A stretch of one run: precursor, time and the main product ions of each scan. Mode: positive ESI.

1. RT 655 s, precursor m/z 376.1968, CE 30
267.0362 75
129.1524 69
88.1115 100
60.0806 69

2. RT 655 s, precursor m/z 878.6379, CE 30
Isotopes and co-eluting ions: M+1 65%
184.0732 100
184.0522 5

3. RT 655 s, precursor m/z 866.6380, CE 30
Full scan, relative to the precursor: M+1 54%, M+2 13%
808.5839 5
184.0731 100

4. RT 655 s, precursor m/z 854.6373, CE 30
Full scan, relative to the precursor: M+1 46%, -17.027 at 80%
796.5775 10
570.9517 5
520.8126 4
293.9559 4
212.8500 4
184.0730 100
102.1277 5
100.0953 4

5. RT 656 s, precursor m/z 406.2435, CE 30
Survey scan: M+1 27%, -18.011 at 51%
323.3492 84
110.2558 100
107.2820 95
88.1118 97
71.9277 75
55.3520 88

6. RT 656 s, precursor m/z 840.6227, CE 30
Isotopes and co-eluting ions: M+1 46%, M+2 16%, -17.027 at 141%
184.0733 100

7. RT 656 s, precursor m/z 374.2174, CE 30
103.0169 63
88.1115 100
77.1165 65
50.1360 66

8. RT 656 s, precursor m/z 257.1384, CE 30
163.8820 100

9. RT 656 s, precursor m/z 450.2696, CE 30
437.9649 85
317.9998 85
312.1111 82
230.0459 77
169.0660 85
72.0463 100

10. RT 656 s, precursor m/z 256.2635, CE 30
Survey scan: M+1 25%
256.2625 100
114.0250 15

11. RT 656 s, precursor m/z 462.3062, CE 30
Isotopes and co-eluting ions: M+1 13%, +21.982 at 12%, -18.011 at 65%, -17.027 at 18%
382.0720 77
166.9727 67
102.1271 88
88.1120 100

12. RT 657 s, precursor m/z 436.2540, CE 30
372.4036 16
367.3224 18
262.4791 17
219.5317 16
154.6860 17
149.0235 100
126.2138 15
71.1533 15

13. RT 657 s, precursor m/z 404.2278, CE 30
310.4860 46
225.6126 38
213.2424 36
106.2922 35
94.2117 47
88.1121 100
63.3957 36

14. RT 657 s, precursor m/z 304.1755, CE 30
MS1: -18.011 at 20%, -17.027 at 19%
155.1231 73
124.9550 75
121.0984 100
83.8836 68

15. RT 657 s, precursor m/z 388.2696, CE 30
195.1467 29
131.8165 24
119.8865 24
88.1120 100
84.3335 30
53.2551 24

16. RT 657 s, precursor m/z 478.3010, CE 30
331.4724 24
174.5220 21
147.3091 20
131.3856 20
107.6486 20
88.1119 100
62.9279 24
59.6685 22
58.5655 22

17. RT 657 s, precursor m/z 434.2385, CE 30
342.6950 98
185.6173 81
175.3866 100
150.7612 86
78.1568 86
57.6233 86

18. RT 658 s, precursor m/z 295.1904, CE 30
212.5278 100
135.1296 93
112.7872 89
60.3743 91

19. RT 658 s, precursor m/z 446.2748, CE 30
417.2636 53
216.8876 51
154.0331 55
88.1120 100

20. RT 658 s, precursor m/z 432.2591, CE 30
423.6750 39
232.2173 37
88.1120 100
86.3956 36
85.3238 39
67.1734 33
60.1515 32
54.7751 32

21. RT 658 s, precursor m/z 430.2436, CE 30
268.9617 59
246.6905 65
227.6157 66
181.3429 66
100.8428 68
88.1120 100
78.5598 62

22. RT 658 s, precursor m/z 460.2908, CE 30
159.0654 100
153.8784 40
119.0855 40
88.1120 56
74.9107 41

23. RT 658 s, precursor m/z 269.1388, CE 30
214.2627 92
121.1008 98
81.0469 95
54.0798 100

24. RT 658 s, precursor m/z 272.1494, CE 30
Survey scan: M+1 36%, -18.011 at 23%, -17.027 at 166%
253.1194 44
209.1152 53
183.1000 44
167.1063 100

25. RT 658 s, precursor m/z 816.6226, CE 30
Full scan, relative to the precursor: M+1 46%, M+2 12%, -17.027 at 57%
758.5781 7
184.0732 100

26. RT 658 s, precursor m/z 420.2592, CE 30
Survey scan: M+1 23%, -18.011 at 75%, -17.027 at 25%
300.1948 99
261.4648 94
223.1438 97
196.7230 87
101.0598 100
73.7201 87

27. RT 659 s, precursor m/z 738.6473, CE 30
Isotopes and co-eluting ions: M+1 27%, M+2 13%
184.0731 100

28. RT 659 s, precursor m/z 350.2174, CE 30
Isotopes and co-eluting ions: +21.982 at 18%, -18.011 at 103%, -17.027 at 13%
272.7057 98
256.1668 94
233.6614 98
230.9750 100
83.1853 99

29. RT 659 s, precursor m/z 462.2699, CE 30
288.8747 87
101.3593 99
89.3307 100
88.2875 89
88.1123 87
65.8824 94

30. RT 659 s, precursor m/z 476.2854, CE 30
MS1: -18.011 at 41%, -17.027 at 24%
234.2777 100
194.9009 84
88.1117 95
53.0278 86

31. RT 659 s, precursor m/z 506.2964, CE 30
485.5284 95
383.6179 94
383.5460 84
144.7900 82
88.1117 100
84.0718 93
60.6064 80
60.4806 83
60.4320 84

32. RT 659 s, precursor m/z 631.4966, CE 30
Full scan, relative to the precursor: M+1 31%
586.4393 59
530.3752 92
474.3143 100
418.2499 11
282.3170 5
174.1529 5
139.0755 6
90.0780 5
69.0126 6

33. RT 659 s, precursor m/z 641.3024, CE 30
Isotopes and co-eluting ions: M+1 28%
333.4505 92
164.8992 100
126.3552 85
78.0383 94
67.7186 81

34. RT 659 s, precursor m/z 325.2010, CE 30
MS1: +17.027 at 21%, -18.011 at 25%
220.5221 80
179.9226 95
158.3266 99
114.4049 85
90.9898 88
53.8578 100

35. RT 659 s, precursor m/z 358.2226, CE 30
77.5228 100
69.8494 84
67.2564 98
54.9093 95
52.0450 83

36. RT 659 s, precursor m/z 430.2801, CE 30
134.3376 69
114.3695 59
88.1121 100
65.2997 60
55.0654 69

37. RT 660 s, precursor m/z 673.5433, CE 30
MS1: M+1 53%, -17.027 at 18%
88.1119 100

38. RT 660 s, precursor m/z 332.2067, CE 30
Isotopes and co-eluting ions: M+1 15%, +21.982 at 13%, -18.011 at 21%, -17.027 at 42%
182.2453 82
124.0525 91
102.0659 100
62.1774 97

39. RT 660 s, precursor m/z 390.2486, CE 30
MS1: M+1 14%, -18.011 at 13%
286.3064 18
149.0229 100
147.8052 15
97.0649 19
59.6008 14

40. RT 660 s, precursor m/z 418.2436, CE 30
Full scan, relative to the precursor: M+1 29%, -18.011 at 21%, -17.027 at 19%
377.4167 87
285.2668 89
180.2504 87
88.1118 100
76.6533 81
75.4773 77

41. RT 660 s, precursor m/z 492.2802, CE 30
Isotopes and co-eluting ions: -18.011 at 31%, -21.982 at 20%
180.3763 75
174.7414 91
102.1279 100
91.5770 84
83.4728 76
72.8332 73
53.9054 90
53.3055 84

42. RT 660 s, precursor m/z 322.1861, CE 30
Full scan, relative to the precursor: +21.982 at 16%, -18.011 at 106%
103.4672 80
101.1983 100
83.3283 81
69.2605 98
57.5257 88

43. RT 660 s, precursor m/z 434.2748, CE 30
238.3290 94
217.0106 99
147.1663 99
122.4039 89
104.7788 100
61.2598 92

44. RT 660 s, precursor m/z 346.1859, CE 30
117.9288 73
114.2628 79
113.0601 100
104.8044 69
97.0636 80
85.6675 76
55.1851 75
50.3058 86

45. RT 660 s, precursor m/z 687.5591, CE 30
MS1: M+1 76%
632.7646 7
466.3311 6
259.8629 6
252.8678 6
102.1275 100

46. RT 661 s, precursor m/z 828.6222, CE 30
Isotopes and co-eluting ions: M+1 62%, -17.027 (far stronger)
730.5513 13
720.1353 10
566.8799 11
494.3345 12
384.7555 12
239.9454 11
234.1736 12
184.0731 100
98.9789 11

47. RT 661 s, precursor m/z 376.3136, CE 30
368.3537 100
305.1761 52
294.0027 48
272.0432 56
123.1166 51
102.0914 96
99.0439 47
88.1121 84

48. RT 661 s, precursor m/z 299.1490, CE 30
156.2658 88
134.7038 99
128.2181 100
60.9889 96

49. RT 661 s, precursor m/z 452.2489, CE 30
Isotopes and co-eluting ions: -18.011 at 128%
287.8592 100
184.7760 73
97.0969 84
73.9732 79

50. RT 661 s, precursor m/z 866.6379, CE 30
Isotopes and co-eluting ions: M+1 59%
808.5771 5
184.0731 100

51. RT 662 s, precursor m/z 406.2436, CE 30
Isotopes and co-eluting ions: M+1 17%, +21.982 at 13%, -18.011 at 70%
368.1910 100
129.1667 92
60.9844 87
53.0471 90

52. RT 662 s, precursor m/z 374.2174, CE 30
318.6957 86
264.1706 85
162.8421 79
88.1117 100

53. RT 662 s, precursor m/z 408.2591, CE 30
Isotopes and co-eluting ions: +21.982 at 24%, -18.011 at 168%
352.1179 85
252.5196 85
106.8720 86
90.4961 100
66.9765 97

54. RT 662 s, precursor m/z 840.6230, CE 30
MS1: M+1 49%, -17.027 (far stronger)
524.3176 31
222.7720 19
200.7722 20
184.0730 100
92.0809 18

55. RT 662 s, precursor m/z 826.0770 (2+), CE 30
830.5698 6
783.4998 6
659.5034 9
648.5013 8
647.5022 12
526.3296 6
524.3159 7
186.0794 8
185.0769 9
184.0730 100

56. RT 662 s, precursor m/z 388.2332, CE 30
336.4232 46
169.9266 49
155.2036 54
88.1117 100
75.8439 46
55.1925 40

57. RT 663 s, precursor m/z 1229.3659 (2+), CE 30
659.5027 12
648.5021 11
647.4968 11
450.4507 12
311.6972 10
244.4576 11
184.0731 100

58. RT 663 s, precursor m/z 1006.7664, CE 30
1006.7627 100
520.6724 53
473.7061 60
398.8778 50
363.0760 55
340.3211 87
194.8638 60

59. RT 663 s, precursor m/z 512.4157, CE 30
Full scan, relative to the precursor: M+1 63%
327.6769 61
252.8922 57
146.0750 64
133.0856 100
89.0596 67
55.9094 57

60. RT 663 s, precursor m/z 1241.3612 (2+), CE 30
843.5726 8
842.5632 34
830.5684 9
820.5834 12
784.4984 11
783.4938 22
660.5084 16
659.5006 40
524.3160 18
184.0733 100

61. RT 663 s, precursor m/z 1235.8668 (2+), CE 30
842.5659 19
831.5801 7
830.5757 11
820.5842 12
783.4935 10
659.4966 27
648.4957 8
647.5054 12
524.3184 9
184.0733 100

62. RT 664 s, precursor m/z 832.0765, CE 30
783.4976 10
772.4941 18
659.5001 19
649.5091 17
648.5034 67
647.4914 12
626.5239 8
524.3145 8
184.0732 100
146.9816 56

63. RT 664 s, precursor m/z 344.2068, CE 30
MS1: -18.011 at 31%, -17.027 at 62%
235.5161 68
228.6912 83
120.5538 100
74.2750 79

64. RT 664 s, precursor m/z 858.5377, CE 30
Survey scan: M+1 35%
799.4711 94
757.5295 26
204.9905 23
184.0749 24
162.9560 100

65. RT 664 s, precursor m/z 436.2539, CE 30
174.0176 84
149.0243 76
112.1391 82
99.0435 100

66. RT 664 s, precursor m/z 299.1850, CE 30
214.7238 83
167.4734 77
113.8940 86
107.6422 91
106.5586 96
96.8402 95
83.5092 100
79.9470 90

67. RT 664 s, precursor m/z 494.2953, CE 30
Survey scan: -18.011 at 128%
172.6041 87
148.1127 85
126.1490 88
91.3483 96
59.1468 100

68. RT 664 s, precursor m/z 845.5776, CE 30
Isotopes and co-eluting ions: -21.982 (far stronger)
845.5728 29
786.5001 31
662.5106 100
661.5077 66
484.9899 17
184.0732 23
148.9859 33
146.9818 70
138.1319 16
118.9969 17

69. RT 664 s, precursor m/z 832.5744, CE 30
784.4961 8
773.5187 6
660.5052 10
659.5012 14
649.5077 17
648.5094 11
524.3159 10
185.0767 7
184.0732 100
146.9821 25

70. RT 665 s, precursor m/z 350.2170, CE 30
299.7790 79
138.6077 79
107.8336 68
107.1655 70
96.2629 73
83.7396 100
79.5307 70
69.1878 74
60.9707 68
53.8922 84

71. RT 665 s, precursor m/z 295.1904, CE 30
120.6836 100
84.1945 83
64.1441 81

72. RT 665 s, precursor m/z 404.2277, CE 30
280.1028 100
55.3089 97

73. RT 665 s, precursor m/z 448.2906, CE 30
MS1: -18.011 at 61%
277.5951 84
123.5075 79
103.7943 83
102.1797 77
88.1118 100
84.4809 82
74.9420 93
74.9369 86
66.8566 84

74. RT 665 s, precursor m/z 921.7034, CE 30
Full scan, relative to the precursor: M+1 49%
405.8820 32
184.0735 100
124.4819 29
112.9467 29
98.6496 29

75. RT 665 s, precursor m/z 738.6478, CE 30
184.0732 100
114.0365 4

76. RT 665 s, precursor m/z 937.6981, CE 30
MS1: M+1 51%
820.5887 6
524.3152 11
518.3580 4
301.0129 10
300.0146 8
184.0731 100
125.0011 4

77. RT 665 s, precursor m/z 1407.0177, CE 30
975.6115 49
757.5057 49
719.5189 57
423.3376 45
313.2801 51
184.0737 100

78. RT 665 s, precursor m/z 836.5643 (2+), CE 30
659.5010 10
574.1051 6
518.0391 6
503.9968 6
185.0770 21
184.0730 100
167.5042 5

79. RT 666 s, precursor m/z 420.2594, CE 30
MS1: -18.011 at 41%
392.6024 100
370.2713 93
232.3046 91
137.3702 97
92.0545 79
80.7309 76
79.4566 79
71.6226 78
61.7191 80
58.6870 81

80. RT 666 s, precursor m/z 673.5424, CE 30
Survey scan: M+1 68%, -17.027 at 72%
600.5641 27
242.8687 27
125.2957 30
120.4661 30
99.5630 29
94.2679 30
88.1120 100
71.8005 35

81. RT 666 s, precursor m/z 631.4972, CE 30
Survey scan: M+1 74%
530.3696 100
474.3120 85
344.9183 50
312.8551 53
195.9571 50
76.9628 55

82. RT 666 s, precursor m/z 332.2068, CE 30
312.7705 88
291.7121 89
250.2796 85
203.0523 84
172.1408 84
158.0604 82
99.0233 94
84.0096 83
77.8905 100
62.9582 89

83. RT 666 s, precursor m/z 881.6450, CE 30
410.0442 17
213.8823 18
185.0768 30
184.0727 100
110.1287 15

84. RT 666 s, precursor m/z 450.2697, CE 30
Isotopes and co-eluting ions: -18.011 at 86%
311.6888 90
277.0311 92
174.4873 91
156.8472 84
63.2596 100

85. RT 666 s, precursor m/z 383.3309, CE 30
383.3309 100
120.7142 31
117.2445 26
103.7417 32
96.3730 31
67.7504 28
61.9626 28

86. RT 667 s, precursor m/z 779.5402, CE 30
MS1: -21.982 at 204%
209.3391 38
166.4822 43
148.9165 41
146.9823 100

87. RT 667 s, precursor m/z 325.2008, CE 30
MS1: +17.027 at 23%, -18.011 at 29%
235.0011 100
113.4830 89
97.3860 88
71.4003 95
65.5564 85

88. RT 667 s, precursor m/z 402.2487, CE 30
307.6829 92
248.9123 79
241.9939 73
188.0350 78
138.0731 67
88.1120 100

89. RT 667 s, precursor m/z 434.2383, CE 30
95.6626 100
69.5044 92
69.2568 90
58.7361 95

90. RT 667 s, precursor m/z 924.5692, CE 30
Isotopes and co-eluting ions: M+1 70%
842.5676 36
835.7722 12
787.7619 12
783.5014 52
659.5040 100
637.5164 15
327.0002 11
259.9444 11
184.0729 14
146.9816 26

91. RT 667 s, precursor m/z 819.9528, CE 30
184.0733 100

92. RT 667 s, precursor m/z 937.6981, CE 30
821.5974 9
512.7773 6
302.0120 14
290.1634 6
228.0882 7
185.0758 8
184.0732 100

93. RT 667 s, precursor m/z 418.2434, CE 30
213.3233 100
177.8762 95
88.1118 92

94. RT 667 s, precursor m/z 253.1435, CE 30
223.1773 88
95.1822 75
67.5170 85
65.0087 100
61.1567 95
51.7828 76

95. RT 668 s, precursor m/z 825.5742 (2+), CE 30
978.0906 8
965.4233 7
329.3646 7
257.1102 6
187.0800 9
186.0788 23
185.0772 28
184.0732 100

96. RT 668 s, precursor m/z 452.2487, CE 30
327.3353 68
239.1495 72
133.0862 100
79.9014 70

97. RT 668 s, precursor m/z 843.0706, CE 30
784.4960 16
783.4932 30
660.5045 46
659.5007 100
638.5257 4
637.5198 9
487.2225 5
353.3051 7
146.9817 65

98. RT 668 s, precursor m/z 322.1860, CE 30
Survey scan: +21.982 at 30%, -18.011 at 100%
233.7939 92
198.6458 100
138.5907 87
85.7935 83
80.4979 90

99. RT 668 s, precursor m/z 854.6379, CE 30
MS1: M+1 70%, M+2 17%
796.5941 5
184.0730 100

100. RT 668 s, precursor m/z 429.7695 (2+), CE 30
518.3593 54
374.5957 49
341.1804 100
248.7751 48
92.5816 49

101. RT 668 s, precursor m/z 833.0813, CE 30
660.5095 11
649.5093 22
203.8276 7
185.0778 8
184.0731 100
146.9820 25

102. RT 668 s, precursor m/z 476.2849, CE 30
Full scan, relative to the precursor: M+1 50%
329.5374 95
303.2010 91
184.7319 100
172.0040 91
145.9076 90
63.7285 86
56.7662 88

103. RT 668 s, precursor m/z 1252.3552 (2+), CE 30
2249.3828 13
2154.5354 12
1518.6146 11
843.5692 26
842.5697 77
783.4916 43
660.5038 16
659.4989 100
184.0740 13

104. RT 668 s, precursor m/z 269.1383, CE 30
203.7831 100
152.9001 96
84.0267 89

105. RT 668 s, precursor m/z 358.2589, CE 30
348.7350 97
280.5980 98
200.2676 94
110.7744 96
71.7689 100

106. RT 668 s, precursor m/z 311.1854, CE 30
178.2183 92
144.1127 86
81.2613 77
68.3759 100
58.0448 94

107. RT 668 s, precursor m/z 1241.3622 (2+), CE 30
2275.3076 37
843.5680 27
507.3777 32
493.2527 25
184.0740 100

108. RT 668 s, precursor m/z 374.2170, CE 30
113.0598 65
88.1120 100
73.0477 63
61.8907 61

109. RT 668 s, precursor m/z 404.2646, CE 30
128.4961 88
102.1274 94
69.7631 100

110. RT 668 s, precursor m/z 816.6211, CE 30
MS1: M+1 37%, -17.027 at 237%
648.8473 7
594.8097 5
369.5567 6
184.0731 100

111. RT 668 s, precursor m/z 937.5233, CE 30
820.5771 6
641.2556 5
524.3147 13
301.0149 11
300.0139 8
184.0732 100

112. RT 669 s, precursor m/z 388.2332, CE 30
322.8277 31
154.9755 39
119.9415 32
94.9235 35
88.1120 100

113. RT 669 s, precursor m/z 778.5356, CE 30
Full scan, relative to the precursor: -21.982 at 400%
767.3198 36
637.5215 100
485.9124 34
194.9788 31
184.0743 40

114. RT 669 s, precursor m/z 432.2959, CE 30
229.9474 47
164.5031 45
131.1866 44
120.2261 41
88.1119 100
74.2411 44

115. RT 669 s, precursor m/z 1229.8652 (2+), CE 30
1388.7294 20
944.6486 18
820.5900 22
818.5729 30
783.4803 18
659.5076 22
635.5060 21
222.7095 16
184.0730 100

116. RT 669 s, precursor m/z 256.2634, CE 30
256.2638 100
220.9710 18
115.5231 16
84.5358 14
77.5169 18
73.2476 15

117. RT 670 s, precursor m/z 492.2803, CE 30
324.3853 97
272.3865 90
264.8215 84
111.3198 100
65.1018 89
63.1006 92

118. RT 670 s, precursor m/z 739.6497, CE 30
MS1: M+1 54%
606.1533 4
599.5009 21
597.5549 4
464.6640 4
186.0033 4
185.0768 12
184.0732 100

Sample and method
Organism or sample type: Caenorhabditis elegans
Mass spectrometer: Thermo Orbitrap ID-X Tribrid
Study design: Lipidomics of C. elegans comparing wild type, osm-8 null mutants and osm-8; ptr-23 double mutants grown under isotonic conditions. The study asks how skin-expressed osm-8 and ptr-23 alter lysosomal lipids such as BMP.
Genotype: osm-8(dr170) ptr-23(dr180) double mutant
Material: whole worms (day 1 adults)
Medium: NGM plates with OP50, 51 mM NaCl
Method: positive mode lipidomics, C18
Time: day 1 adult
Project: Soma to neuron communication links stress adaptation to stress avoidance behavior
